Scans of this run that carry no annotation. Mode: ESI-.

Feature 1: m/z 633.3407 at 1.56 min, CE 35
strong (>30%): 615.5043 497.5177 335.2438 314.8869 154.8296 141.8146 84.9959

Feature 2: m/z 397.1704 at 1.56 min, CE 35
strong (>30%): 397.1718 325.0425 112.9849 80.8924 67.0589

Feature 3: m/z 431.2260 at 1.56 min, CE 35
strong (>30%): 431.2267 389.0942 347.2711 334.8491 334.7870 320.1771 317.1635 187.0965 186.1364 110.9564 97.1329

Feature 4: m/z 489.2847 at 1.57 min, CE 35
strong (>30%): 112.9850 68.9952
weak (<5%): 436.4236 398.3578 297.2188 182.8432 178.8981 104.9874

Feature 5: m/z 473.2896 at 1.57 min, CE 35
strong (>30%): 112.9849 68.9952
weak (<5%): 286.8632 249.8353 195.9527 104.9659

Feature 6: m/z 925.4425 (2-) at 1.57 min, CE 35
strong (>30%): 925.4423 173.4076
medium (5-30%): 861.4451 856.9544 841.9041 799.9986 593.3397 220.0164 209.0266 203.3149 161.0107 159.8722 149.1977

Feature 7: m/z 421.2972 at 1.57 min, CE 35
strong (>30%): 89.0238
medium (5-30%): 408.0070 357.8022 316.9823 312.9284 291.2464 269.9951 266.9855 145.8279 144.1109 127.0692 112.9851 68.9951

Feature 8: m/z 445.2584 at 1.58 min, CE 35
strong (>30%): 112.9849 68.9952
weak (<5%): 173.4089

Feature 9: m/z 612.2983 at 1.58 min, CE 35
strong (>30%): 112.9849
medium (5-30%): 485.9921 409.1523 378.1182 163.0000 112.1055 91.0562

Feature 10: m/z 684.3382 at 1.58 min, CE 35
strong (>30%): 112.9848
medium (5-30%): 474.7244 267.6996 183.0134 161.8872

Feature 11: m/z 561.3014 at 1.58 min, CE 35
strong (>30%): 112.9850
medium (5-30%): 410.6706 309.2193 291.1157 196.1706 149.8400 106.0723 104.0891

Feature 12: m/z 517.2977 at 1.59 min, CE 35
strong (>30%): 112.9850
medium (5-30%): 398.8105 305.0657 245.9628 193.9355 112.1360 111.0616 102.8748

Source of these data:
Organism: Homo sapiens
Instrument: Obitrap ID-X Tribrid
Clinical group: deceased body donor
Material: tibial bone
Method: HILIC, negative ESI, metabolomics
Decomposition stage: Fresh
Time: 2-10 days (fresh, pre-placement)
Data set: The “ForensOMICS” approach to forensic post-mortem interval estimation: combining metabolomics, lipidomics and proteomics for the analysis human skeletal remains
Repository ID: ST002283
